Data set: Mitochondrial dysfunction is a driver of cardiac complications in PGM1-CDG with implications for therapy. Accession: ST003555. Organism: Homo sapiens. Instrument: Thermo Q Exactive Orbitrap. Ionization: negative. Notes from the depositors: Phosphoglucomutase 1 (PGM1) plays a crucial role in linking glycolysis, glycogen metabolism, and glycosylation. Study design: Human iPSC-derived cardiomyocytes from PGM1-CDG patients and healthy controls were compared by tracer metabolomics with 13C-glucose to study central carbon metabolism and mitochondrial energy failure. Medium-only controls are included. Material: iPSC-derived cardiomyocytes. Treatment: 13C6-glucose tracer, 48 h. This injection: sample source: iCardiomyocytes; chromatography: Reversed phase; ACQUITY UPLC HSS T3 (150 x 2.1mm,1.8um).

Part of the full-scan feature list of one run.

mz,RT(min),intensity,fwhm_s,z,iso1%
89.024,27.06,3.2e6,2,-,-
117.019,27.06,1.9e6,2,-,-
186.150,27.06,1.5e6,3,-,-
258.207,27.06,1.2e6,3,-,-
144.103,27.06,5.9e5,176,-,-
130.087,27.06,5.2e5,33,-,-
157.123,27.07,1.5e7,13,1,10
285.218,27.07,6.6e5,32,-,-
295.202,27.08,5.0e6,15,1,18
305.208,27.08,2.1e6,17,1,13
315.228,27.08,1.6e6,14,-,-
367.272,27.08,1.0e6,5,-,-
355.223,27.08,9.2e5,30,-,-
663.470,27.08,7.5e5,9,1,37
263.212,27.10,2.4e6,14,-,-
220.134,27.10,8.7e5,16,-,-
480.344,27.11,2.1e6,18,-,-
394.259,27.12,6.7e5,22,-,-
245.187,27.14,7.4e6,18,-,-
367.274,27.14,7.0e5,7,-,-
168.103,27.14,6.3e5,25,-,-
278.176,27.15,7.5e6,11,1,17
237.137,27.15,2.5e6,13,1,12
252.197,27.15,1.2e6,16,-,-
399.286,27.15,1.2e6,16,-,-
366.301,27.15,1.0e6,14,1,27
169.087,27.15,9.4e5,13,-,-
297.189,27.15,5.7e5,14,-,-
212.202,27.16,7.7e5,9,-,-
339.264,27.16,5.9e5,18,-,-
222.113,27.16,5.1e5,15,-,-
349.249,27.18,1.3e7,17,1,21
481.348,27.18,6.2e5,16,-,-
334.238,27.19,7.1e6,11,1,23
653.620,27.19,1.5e6,7,1,42
386.327,27.19,9.7e5,10,-,-
293.223,27.19,9.4e5,20,-,-
366.228,27.19,5.0e5,123,-,-
408.309,27.20,2.4e6,11,1,27
447.134,27.20,2.3e6,9,1,19
485.432,27.20,7.6e5,10,1,30
422.294,27.20,5.9e5,9,-,-
354.227,27.21,5.1e6,17,1,20
281.195,27.21,3.3e6,21,1,9
435.286,27.22,2.7e6,11,1,29
386.254,27.22,1.7e6,34,-,-
75.009,27.23,2.2e6,2,-,-
169.123,27.23,1.0e6,18,-,-
251.152,27.23,2.8e6,12,1,14
325.158,27.24,9.1e5,9,-,-
329.244,27.25,3.7e6,11,1,19
666.615,27.25,1.4e6,10,1,48
316.212,27.25,1.1e6,16,1,23
323.186,27.26,1.4e6,11,1,18
227.213,27.26,1.1e6,9,-,-
377.275,27.26,9.8e5,16,-,-
364.259,27.26,8.6e5,12,-,-
426.322,27.26,6.6e5,15,-,-
73.030,27.27,2.8e6,47,-,-
213.197,27.28,5.9e5,16,-,-
375.278,27.29,3.0e6,16,1,22
252.160,27.29,2.0e6,20,1,15
385.306,27.29,1.1e6,22,-,-
238.181,27.31,1.4e6,16,-,-
190.124,27.32,6.6e5,17,-,-
267.207,27.32,6.3e5,10,-,-
595.506,27.33,5.6e5,6,-,-
328.212,27.34,4.8e6,14,1,18
609.521,27.34,1.7e6,6,1,37
234.150,27.34,8.7e5,17,-,-
224.165,27.35,6.2e6,14,1,12
318.183,27.35,1.9e6,14,1,19
270.207,27.36,5.7e6,18,1,15
339.301,27.36,2.6e6,21,1,22
330.228,27.37,4.0e6,21,1,19
283.110,27.37,8.5e5,10,-,-
299.233,27.39,3.3e6,13,1,17
126.129,27.40,2.7e6,11,-,-
570.486,27.40,1.6e6,7,1,40
501.391,27.40,6.1e5,7,-,-
329.207,27.41,8.4e5,14,-,-
396.323,27.41,6.5e5,15,-,-
461.359,27.41,6.2e5,6,-,-
494.396,27.41,5.1e5,10,-,-
513.391,27.42,3.5e6,9,1,28
312.178,27.42,2.9e6,12,1,17
499.375,27.42,7.1e5,9,1,32
389.301,27.42,5.8e5,11,-,-
509.360,27.43,2.6e6,14,1,29
298.221,27.43,5.8e5,20,-,-
495.344,27.43,5.3e5,16,-,-
566.454,27.43,4.8e5,21,-,-
394.332,27.44,5.1e5,10,-,-
362.280,27.46,1.5e6,10,1,21
315.264,27.46,6.5e5,20,-,-
314.197,27.47,1.4e6,17,1,21
290.176,27.47,1.3e6,10,1,20
511.376,27.47,6.7e5,10,-,-
328.248,27.47,1.9e6,18,-,-
226.181,27.48,8.2e5,39,-,-
314.233,27.50,2.0e6,16,-,-
420.323,27.50,5.4e5,14,-,-
250.181,27.53,1.0e6,18,-,-
337.285,27.54,2.8e6,14,-,-
254.212,27.54,1.8e6,13,1,18
206.155,27.55,1.0e7,13,1,14
410.254,27.55,6.7e5,62,-,-
193.123,27.56,3.1e6,14,-,-
313.249,27.57,1.0e6,12,1,24
283.264,27.57,9.8e5,217,-,-
338.288,27.57,6.2e5,13,-,-
348.217,27.58,1.3e6,12,1,19
300.217,27.58,1.3e6,15,1,21
381.275,27.60,8.4e6,10,1,21
297.218,27.60,3.3e6,21,-,-
292.191,27.60,1.7e6,12,1,19
281.223,27.61,7.4e6,13,1,16
293.187,27.61,6.1e5,16,-,-
317.199,27.62,1.0e6,10,-,-
508.376,27.62,9.3e5,9,1,29
287.222,27.62,8.3e5,14,-,-
341.243,27.63,1.3e7,11,1,19
327.228,27.63,1.0e6,16,1,21
315.228,27.63,9.4e5,14,-,-
268.228,27.63,7.8e5,21,-,-
362.244,27.63,5.3e5,12,-,-
323.270,27.63,5.1e5,28,-,-
277.180,27.64,3.5e6,10,1,18
75.009,27.65,2.5e6,2,-,-
321.254,27.65,1.3e6,12,1,19
242.212,27.65,8.4e5,5,-,-
294.207,27.66,1.6e6,14,1,18
357.311,27.67,5.9e5,12,-,-
316.248,27.69,1.9e6,13,1,21
395.364,27.69,4.8e5,20,-,-
394.259,27.70,2.6e6,14,1,23
271.191,27.70,5.7e5,8,-,-
437.338,27.71,1.5e6,16,1,25
345.239,27.71,5.0e5,19,-,-
256.192,27.71,4.9e5,19,-,-
408.309,27.71,9.5e5,14,1,22
283.191,27.71,6.8e5,12,-,-
421.270,27.71,6.0e5,18,-,-
579.511,27.72,5.3e5,10,-,-
279.207,27.73,1.1e6,19,-,-
564.439,27.73,7.5e5,7,1,34
364.209,27.74,2.0e6,11,1,19
565.423,27.74,1.8e6,6,1,33
130.944,27.76,1.7e7,16,-,-
192.139,27.76,7.4e6,14,1,13
277.144,27.76,1.6e6,30,-,-
268.155,27.76,5.5e5,19,-,-
338.233,27.77,5.7e6,12,1,24
252.197,27.77,3.8e6,16,1,16
272.223,27.77,3.8e6,13,1,15
337.249,27.77,2.1e6,14,1,23
279.244,27.77,1.4e6,14,1,20
256.228,27.78,1.3e6,17,1,20
497.167,27.78,1.0e6,14,1,30
373.270,27.78,6.5e5,33,-,-
409.343,27.79,9.8e6,13,1,26
358.259,27.79,2.7e6,14,1,21
172.134,27.79,2.1e6,13,-,-
250.145,27.80,1.0e6,18,-,-
248.080,27.81,6.7e5,15,-,-
282.215,27.81,5.3e5,9,-,-
239.165,27.81,5.2e5,12,-,-
75.009,27.82,3.5e6,2,-,-
332.186,27.84,1.2e6,16,-,-
295.238,27.84,1.0e6,22,1,24
371.327,27.84,6.8e5,17,-,-
238.258,27.85,7.4e5,20,-,-
294.218,27.85,6.0e5,13,-,-
426.322,27.86,6.2e5,12,-,-
313.213,27.87,9.6e5,16,-,-
307.202,27.87,6.1e5,12,-,-
288.218,27.88,7.2e5,13,-,-
397.270,27.89,9.2e5,28,-,-
427.318,27.93,8.9e5,22,1,24
366.264,27.93,5.4e5,12,-,-
484.412,27.94,7.8e5,12,-,-
395.291,27.95,3.1e6,20,1,21
437.302,27.95,1.3e6,20,1,25
498.355,27.95,9.6e5,10,1,31
445.199,27.95,8.9e5,9,-,-
294.243,27.95,8.4e5,10,-,-
335.270,27.95,8.9e5,45,-,-
336.217,27.97,5.2e5,132,-,-
308.222,27.99,2.4e6,13,1,20
383.327,28.00,8.0e5,13,-,-
360.238,28.00,8.0e5,17,-,-
190.258,28.01,1.2e6,10,-,-
283.239,28.02,3.0e6,12,1,17
103.040,28.03,6.0e6,18,1,4
343.259,28.03,4.9e6,13,1,20
382.259,28.03,8.0e5,24,-,-
323.233,28.04,3.6e6,12,1,18
383.254,28.04,2.3e6,12,1,22
379.259,28.04,6.7e5,39,-,-
396.275,28.05,1.5e6,25,-,-
357.238,28.05,1.5e6,17,1,19
302.233,28.05,5.8e5,11,-,-
413.302,28.06,2.8e6,18,-,-
359.254,28.06,2.3e6,14,1,18
259.181,28.06,9.4e5,11,-,-
450.359,28.07,5.0e5,74,-,-
263.212,28.08,6.1e6,10,1,16
355.259,28.08,2.6e6,26,1,19
353.280,28.08,1.9e6,18,1,21
262.181,28.08,1.0e6,24,-,-
194.155,28.08,5.6e5,20,-,-
338.233,28.09,7.6e6,10,1,21
414.305,28.09,7.1e5,17,-,-
249.149,28.10,1.8e6,10,1,20
320.222,28.10,1.4e6,33,-,-
311.270,28.11,1.0e6,16,-,-
130.944,28.12,1.5e7,9,-,-
281.223,28.12,1.3e7,10,1,16
171.139,28.12,5.8e6,14,1,11
479.313,28.12,1.0e6,22,1,31
317.199,28.12,8.7e5,7,-,-
207.150,28.12,6.9e5,17,-,-
341.243,28.13,1.2e7,10,1,20
327.228,28.13,7.2e5,11,-,-
142.124,28.14,1.5e7,3,-,-
330.228,28.14,3.2e6,16,1,20
428.313,28.14,8.6e5,17,-,-
244.191,28.14,5.3e5,11,-,-
252.197,28.15,5.7e6,13,1,16
282.214,28.16,7.3e5,7,-,-
282.198,28.16,6.2e5,4,-,-
320.180,28.17,1.9e6,11,1,17
583.433,28.17,6.3e5,5,-,-
383.291,28.17,5.8e5,24,-,-
456.308,28.17,4.8e5,9,-,-
248.165,28.18,1.6e7,11,1,15
130.944,28.18,1.5e7,6,-,-
328.212,28.18,7.7e6,14,1,19
509.360,28.18,5.3e6,12,1,27
565.423,28.18,2.3e6,7,1,33
370.223,28.18,1.7e6,12,-,-
384.238,28.18,9.9e5,13,-,-
386.254,28.18,8.8e5,16,-,-
126.092,28.18,8.5e5,13,-,-
372.238,28.18,7.7e5,21,-,-
283.204,28.18,7.5e5,11,-,-
567.439,28.18,6.5e5,11,-,-
531.381,28.18,5.7e5,5,-,-
442.317,28.18,5.7e5,11,-,-
139.076,28.19,9.3e6,11,1,9
299.233,28.19,6.2e6,13,1,16
183.139,28.19,1.9e6,13,1,13
111.082,28.19,8.6e5,17,-,-
495.344,28.19,5.0e5,14,-,-
328.248,28.20,8.4e6,13,1,20
318.183,28.20,6.0e6,11,1,16
268.228,28.20,1.6e6,16,1,20
398.254,28.21,6.8e5,18,-,-
417.275,28.21,5.3e5,28,-,-
692.521,28.22,8.7e5,7,1,37
409.307,28.23,9.7e6,10,1,26
324.217,28.25,3.5e6,11,1,19
405.260,28.25,5.1e5,12,-,-
130.944,28.26,1.5e7,10,-,-
325.249,28.26,5.9e6,11,1,20
427.281,28.26,2.5e6,16,1,27
265.228,28.26,2.3e6,13,-,-
141.092,28.27,9.9e6,25,-,-
252.160,28.27,2.2e6,12,1,14
320.199,28.27,1.5e6,17,1,17
368.243,28.27,1.3e6,76,-,-
511.376,28.27,1.1e6,14,1,31
309.254,28.27,8.6e5,12,-,-
347.233,28.27,5.6e5,12,-,-
328.223,28.29,1.4e6,15,1,18
337.285,28.32,4.2e6,11,1,22
310.238,28.32,2.8e6,11,1,19
429.333,28.32,4.9e5,15,-,-
220.134,28.33,1.5e6,12,1,15
309.206,28.35,2.0e6,10,1,16
294.207,28.35,1.2e6,14,1,19
264.196,28.36,6.0e6,14,1,18
313.078,28.36,7.3e5,11,-,-
287.233,28.36,4.9e5,12,-,-
358.259,28.37,4.6e6,15,1,22
285.207,28.37,2.3e6,10,1,17
361.270,28.37,6.4e5,12,-,-
463.317,28.38,1.6e6,14,1,25
419.105,28.38,7.5e5,36,-,-
371.327,28.40,4.4e6,13,1,20
332.222,28.42,1.3e6,13,1,21
392.364,28.42,7.0e5,11,-,-
452.386,28.42,6.4e5,12,-,-
254.212,28.45,1.0e6,8,-,-
130.944,28.46,1.5e7,8,-,-
314.233,28.46,4.2e6,11,1,19
270.207,28.46,1.6e6,14,-,-
407.291,28.46,1.5e6,15,-,-
425.302,28.47,3.8e6,12,1,25
128.108,28.47,2.4e6,13,-,-
222.150,28.47,1.3e6,14,-,-
351.264,28.48,1.4e7,12,1,24
453.369,28.50,9.9e6,13,1,27
269.212,28.50,1.5e6,10,1,16
355.295,28.50,5.9e5,16,-,-
393.348,28.51,5.5e6,13,1,25
349.285,28.51,6.7e5,21,-,-
326.221,28.52,6.5e5,7,-,-
429.325,28.52,6.2e5,14,-,-
435.323,28.52,4.8e5,16,-,-
257.212,28.53,6.3e5,9,-,-
453.297,28.55,8.0e5,18,1,30
533.433,28.55,7.6e5,12,1,41
467.313,28.55,6.0e5,24,-,-
242.212,28.55,5.3e5,3,-,-
266.212,28.56,1.4e7,14,1,16
302.189,28.56,1.6e6,15,-,-
393.275,28.57,2.0e6,13,1,26
354.264,28.59,1.8e6,25,-,-
423.286,28.59,1.5e6,14,1,27
412.289,28.59,6.1e5,44,-,-
195.139,28.59,4.8e5,12,-,-
130.944,28.60,1.6e7,5,-,-
185.155,28.60,2.4e6,14,1,11
363.264,28.60,1.6e6,12,1,22
362.196,28.60,9.8e5,12,1,22
326.223,28.60,7.4e5,10,-,-
347.205,28.61,6.8e5,13,-,-
477.297,28.61,5.2e5,14,-,-
233.154,28.62,6.1e6,12,1,15
451.317,28.62,1.2e6,22,1,29
578.491,28.62,5.4e5,41,1,44
326.225,28.62,5.1e5,8,-,-
370.259,28.63,1.7e6,12,1,21
369.275,28.64,4.2e6,15,1,20
346.201,28.64,3.3e6,13,-,-
411.286,28.65,2.5e6,57,-,-
477.333,28.65,1.7e6,13,1,28
309.254,28.65,9.5e5,13,-,-
350.233,28.66,1.4e6,15,1,23
342.227,28.67,1.1e7,13,1,18
464.302,28.67,1.2e6,12,1,28
326.243,28.67,7.3e5,7,-,-
493.365,28.68,8.1e5,17,1,33
401.302,28.69,1.1e6,13,1,23
302.233,28.69,8.5e5,15,-,-
378.264,28.69,5.0e5,17,-,-
234.186,28.71,1.9e6,12,1,16
295.238,28.71,9.3e5,13,-,-
322.238,28.71,8.4e5,27,-,-
323.233,28.71,7.7e5,15,-,-
423.322,28.72,1.1e6,38,1,27
398.291,28.73,1.3e6,27,1,27
371.254,28.74,1.3e6,19,1,18
299.233,28.76,2.4e6,13,1,14
384.275,28.76,1.1e6,20,1,24
113.022,28.77,1.6e6,219,-,-
415.317,28.77,1.6e6,28,1,27
457.328,28.77,6.3e5,10,-,-
352.248,28.80,2.5e6,15,1,22
262.181,28.80,1.1e6,12,-,-
279.196,28.80,6.8e5,9,-,-
384.286,28.82,9.0e5,17,1,21
278.212,28.82,4.8e5,12,-,-
346.259,28.83,1.4e6,13,1,20
269.212,28.83,9.1e5,16,-,-
130.944,28.84,1.4e7,3,-,-
399.286,28.84,3.9e6,13,1,23
480.344,28.84,6.3e5,13,1,32
444.308,28.85,1.9e6,17,-,-
247.170,28.85,7.2e5,13,-,-
206.286,28.87,6.2e5,11,-,-
419.291,28.88,1.2e6,49,1,28
254.249,28.88,4.8e5,11,-,-
296.222,28.89,1.2e6,15,1,19
357.275,28.90,2.6e6,12,1,18
336.301,28.90,5.3e5,13,-,-
311.222,28.91,1.9e6,10,1,19
169.017,28.92,1.3e6,316,-,-
339.264,28.92,6.5e5,17,-,-
197.155,28.93,1.5e6,15,-,-
401.338,28.93,1.3e6,16,-,-
340.212,28.94,1.3e6,16,1,22
400.306,28.96,6.3e5,12,-,-
340.248,28.97,8.8e5,28,-,-
206.155,28.98,6.9e5,23,-,-
343.296,29.00,6.6e5,13,-,-
392.244,29.01,6.2e5,13,-,-
466.365,29.03,7.6e5,10,-,-
318.207,29.03,5.6e5,17,-,-
75.009,29.04,2.2e6,2,-,-
186.150,29.04,7.1e5,5,-,-
437.338,29.06,2.8e6,12,1,25
359.254,29.06,1.8e6,15,1,16
263.165,29.07,6.9e5,10,-,-
309.174,29.09,3.1e6,10,1,14
324.254,29.09,6.8e5,18,-,-
362.269,29.09,6.1e5,22,-,-
475.318,29.09,5.1e5,27,-,-
393.348,29.10,2.7e6,20,1,27
